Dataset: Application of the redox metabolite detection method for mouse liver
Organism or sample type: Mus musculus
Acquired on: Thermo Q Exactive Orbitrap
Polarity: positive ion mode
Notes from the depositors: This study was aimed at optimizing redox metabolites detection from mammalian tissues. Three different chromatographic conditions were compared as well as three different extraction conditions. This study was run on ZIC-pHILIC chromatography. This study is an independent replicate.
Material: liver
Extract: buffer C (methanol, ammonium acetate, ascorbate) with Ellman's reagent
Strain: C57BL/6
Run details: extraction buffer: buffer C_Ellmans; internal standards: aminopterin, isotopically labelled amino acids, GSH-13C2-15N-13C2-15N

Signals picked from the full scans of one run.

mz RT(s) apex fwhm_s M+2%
253.180 553 5.5e4 19 -
117.102 553 4.8e4 30 -
178.123 553 4.4e4 61 -
214.180 553 3.9e4 98 -
172.097 553 3.8e4 33 -
400.254 553 3.8e4 45 -
158.118 553 3.7e4 12 -
420.015 555 1.2e5 9 -
130.089 555 8.4e4 10 -
150.027 555 5.1e4 68 -
155.118 555 4.9e4 33 -
302.995 555 4.8e4 19 -
380.337 555 3.9e4 34 -
125.096 555 3.9e4 27 -
251.047 555 3.9e4 53 -
583.115 555 3.5e4 6 -
129.102 555 3.3e4 45 -
191.111 555 3.2e4 16 -
153.127 555 2.3e4 10 -
73.790 556 1.4e5 13 -
789.130 556 9.8e4 10 -
73.789 556 8.8e4 13 -
428.036 556 7.8e4 10 -
458.101 556 6.5e4 25 -
914.143 556 5.4e4 10 -
246.022 556 4.5e4 24 -
233.175 556 4.1e4 58 -
139.112 556 4.0e4 58 -
556.441 556 3.2e4 45 -
405.300 556 3.0e4 21 -
280.162 556 2.9e4 16 -
225.054 558 4.5e4 9 -
232.169 558 4.2e4 69 -
178.036 558 4.0e4 61 -
512.416 558 3.9e4 45 -
610.982 558 3.1e4 14 -
480.083 559 6.7e4 18 -
811.113 559 6.5e4 9 -
488.301 559 4.6e4 38 -
101.107 559 4.5e4 22 -
